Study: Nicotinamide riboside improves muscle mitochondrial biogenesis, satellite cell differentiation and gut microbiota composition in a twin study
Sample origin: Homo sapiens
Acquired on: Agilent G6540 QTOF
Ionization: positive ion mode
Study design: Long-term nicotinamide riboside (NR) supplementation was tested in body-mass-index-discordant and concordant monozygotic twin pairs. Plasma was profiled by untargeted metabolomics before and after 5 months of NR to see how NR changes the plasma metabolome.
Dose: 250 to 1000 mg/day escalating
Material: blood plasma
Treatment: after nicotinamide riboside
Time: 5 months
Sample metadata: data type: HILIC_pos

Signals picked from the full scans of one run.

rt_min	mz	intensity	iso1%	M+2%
5.47	376.306	6.1e2	-	-
5.47	450.318	5.6e2	-	-
5.47	146.081	5.3e2	-	-
5.47	171.150	5.0e2	-	-
5.47	336.313	4.7e2	-	-
5.48	413.266	2.0e3	27	-
5.48	152.073	5.7e2	-	-
5.48	334.138	5.5e2	-	-
5.48	378.319	4.6e2	-	-
5.48	407.077	4.0e2	-	-
5.49	212.174	6.8e2	-	-
5.49	199.104	6.7e2	-	-
5.49	208.133	5.9e2	-	-
5.49	172.108	5.4e2	-	-
5.49	237.231	5.2e2	-	-
5.49	407.072	4.9e2	-	-
5.49	472.168	4.8e2	-	-
5.49	157.133	4.6e2	-	-
5.50	206.061	4.3e2	-	-
5.50	187.078	4.1e2	-	-
5.51	82.945	7.1e2	-	-
5.51	658.505	6.0e2	-	-
5.51	161.126	5.1e2	-	-
5.51	429.054	4.0e2	-	-
5.52	180.087	2.1e3	-	-
5.52	391.102	1.9e3	-	-
5.52	380.334	8.2e2	-	-
5.52	138.058	6.8e2	-	-
5.52	376.297	6.7e2	-	-
5.52	417.152	4.7e2	-	-
5.52	541.448	4.3e2	-	-
5.53	386.123	1.0e3	36	-
5.53	266.173	9.8e2	-	-
5.53	90.935	4.3e2	-	-
5.54	367.142	9.4e2	-	-
5.54	190.107	6.3e2	-	-
5.55	222.113	1.0e3	-	-
5.55	395.358	8.1e2	-	-
5.55	237.167	5.8e2	-	-
5.56	227.175	6.4e2	-	-
5.56	363.310	4.1e2	-	-
5.57	295.209	5.8e2	-	-
5.57	333.300	4.8e2	-	-
5.57	227.945	4.1e2	-	-
5.57	572.236	4.0e2	-	-
5.58	501.200	1.2e3	-	-
5.58	196.126	7.9e2	-	-
5.58	453.394	4.9e2	-	-
5.58	292.200	4.0e2	-	-
5.59	398.033	2.6e3	-	-
5.59	441.996	2.1e3	-	-
5.59	295.001	1.8e3	-	-
5.59	316.983	1.8e3	-	-
5.60	148.004	2.1e3	-	-
5.60	463.977	1.7e3	-	-
5.60	567.011	1.0e3	-	-
5.60	187.058	5.7e2	-	-
5.61	527.434	7.3e2	-	-
5.61	336.310	4.6e2	-	-
5.61	237.971	4.5e2	-	-
5.61	428.334	3.9e2	-	-
5.62	382.378	1.2e3	-	-
5.62	155.081	7.3e2	-	-
5.62	160.096	6.4e2	-	-
5.62	707.492	5.2e2	-	-
5.62	193.140	5.1e2	-	-
5.62	57.033	4.8e2	-	-
5.63	208.133	7.0e2	-	-
5.63	231.084	5.2e2	-	-
5.65	230.095	8.7e2	-	-
5.66	158.964	1.4e3	-	-
5.66	216.923	6.6e2	-	-
5.66	333.300	5.4e2	-	-
5.66	284.910	4.5e2	-	-
5.66	125.032	3.9e2	-	-
5.67	199.129	2.2e3	16	-
5.67	90.976	1.6e3	-	-
5.67	140.068	1.6e3	-	-
5.67	294.939	1.6e3	-	-
5.67	173.079	1.1e3	-	-
5.67	250.178	1.0e3	-	-
5.67	144.063	9.9e2	-	-
5.67	222.111	9.3e2	-	-
5.67	217.106	4.1e2	-	-
5.68	145.076	7.0e2	-	-
5.68	336.313	5.5e2	-	-
5.69	90.055	9.7e2	-	-
5.69	377.325	5.4e2	-	-
5.70	129.066	1.4e3	-	-
5.70	129.102	7.9e2	-	-
5.70	308.294	6.6e2	-	-
5.70	436.341	5.2e2	-	-
5.70	114.055	4.7e2	-	-
5.70	256.174	4.6e2	-	-
5.70	513.417	4.2e2	-	-
5.70	184.145	3.9e2	-	-
5.71	56.049	1.3e3	-	-
5.71	272.234	5.7e2	-	-
5.71	276.195	5.3e2	-	-
5.71	226.163	4.5e2	-	-
5.71	381.341	4.3e2	-	-
5.71	62.929	3.9e2	-	-
5.72	57.033	5.6e2	-	-
5.72	422.347	4.1e2	-	-
5.73	203.103	8.0e2	-	-
5.73	146.080	5.9e2	-	-
5.73	174.124	4.6e2	-	-
5.74	212.146	9.4e2	-	-
5.74	266.222	5.2e2	-	-
5.74	600.470	4.5e2	-	-
5.74	285.297	4.1e2	-	-
5.75	540.447	8.7e2	-	-
5.75	784.528	7.6e2	-	-
5.75	223.218	4.1e2	-	-
5.76	148.096	7.7e2	-	-
5.77	136.048	1.4e3	-	-
5.77	122.055	6.9e2	-	-
5.78	150.113	9.6e2	-	-
5.78	114.065	8.5e2	-	-
5.78	262.038	7.7e2	-	-
5.78	203.063	4.8e2	-	-
5.78	256.175	4.1e2	-	-
5.79	130.159	2.0e3	-	-
5.79	157.170	1.5e3	-	-
5.80	259.093	1.1e3	-	-
5.80	227.175	8.7e2	-	-
5.80	311.313	6.0e2	-	-
5.80	165.112	4.7e2	-	-
5.82	197.129	6.1e2	-	-
5.82	237.232	5.1e2	-	-
5.82	142.947	5.1e2	-	-
5.82	105.074	4.5e2	-	-
5.83	571.460	7.8e2	-	-
5.83	658.511	6.5e2	-	-
5.83	123.055	6.2e2	-	-
5.83	295.211	5.6e2	-	-
5.83	708.509	4.6e2	-	-
5.83	262.253	4.1e2	-	-
5.83	453.394	4.1e2	-	-
5.84	193.142	8.4e2	-	-
5.84	134.018	5.9e2	-	-
5.85	86.060	2.5e3	-	-
5.85	427.389	1.5e3	-	-
5.85	468.389	1.3e3	-	-
5.85	161.093	7.5e2	-	-
5.85	752.498	5.7e2	-	-
5.85	210.160	5.4e2	-	-
5.85	753.505	4.7e2	-	-
5.85	149.023	4.4e2	-	-
5.86	56.049	1.1e3	-	-
5.86	189.086	8.0e2	-	-
5.86	416.146	6.9e2	-	-
5.86	272.230	4.4e2	-	-
5.86	679.506	4.3e2	-	-
5.86	425.366	4.2e2	-	-
5.87	180.087	1.6e3	-	-
5.87	215.103	7.2e2	-	-
5.87	322.285	6.7e2	-	-
5.87	145.984	5.3e2	-	-
5.87	406.103	4.3e2	-	-
5.88	310.311	1.9e3	-	-
5.88	497.422	4.6e2	-	-
5.88	325.200	4.1e2	-	-
5.89	350.326	1.4e3	-	-
5.89	199.132	8.2e2	-	-
5.89	226.159	7.5e2	-	-
5.89	251.186	6.4e2	-	-
5.89	182.984	4.4e2	-	-
5.89	316.321	4.2e2	-	-
5.90	198.088	2.1e3	-	-
5.90	395.356	7.6e2	-	-
5.90	791.511	6.5e2	-	-
5.91	140.042	1.2e3	-	-
5.91	173.030	1.1e3	-	-
5.92	76.039	7.3e2	-	-
5.92	114.091	7.2e2	-	-
5.93	147.112	8.4e2	-	-
5.93	336.312	6.5e2	-	-
5.93	195.186	6.0e2	-	-
5.93	256.176	4.2e2	-	-
5.94	708.503	6.3e2	-	-
5.95	148.097	8.2e2	-	-
5.96	538.538	4.0e2	-	-
5.97	142.948	5.4e2	-	-
5.97	333.298	4.0e2	-	-
5.98	146.081	6.8e2	-	-
5.98	196.125	4.8e2	-	-
5.99	56.049	2.1e3	-	-
5.99	164.029	1.5e3	-	-
5.99	496.420	1.1e3	-	-
5.99	176.104	8.4e2	-	-
5.99	428.336	6.9e2	-	-
5.99	189.088	6.5e2	-	-
5.99	565.566	5.0e2	-	-
5.99	210.163	4.5e2	-	-
5.99	216.969	4.2e2	-	-
5.99	513.419	4.1e2	-	-
5.99	156.115	3.9e2	-	-
6.00	198.160	1.2e3	-	-
6.00	173.091	6.1e2	-	-
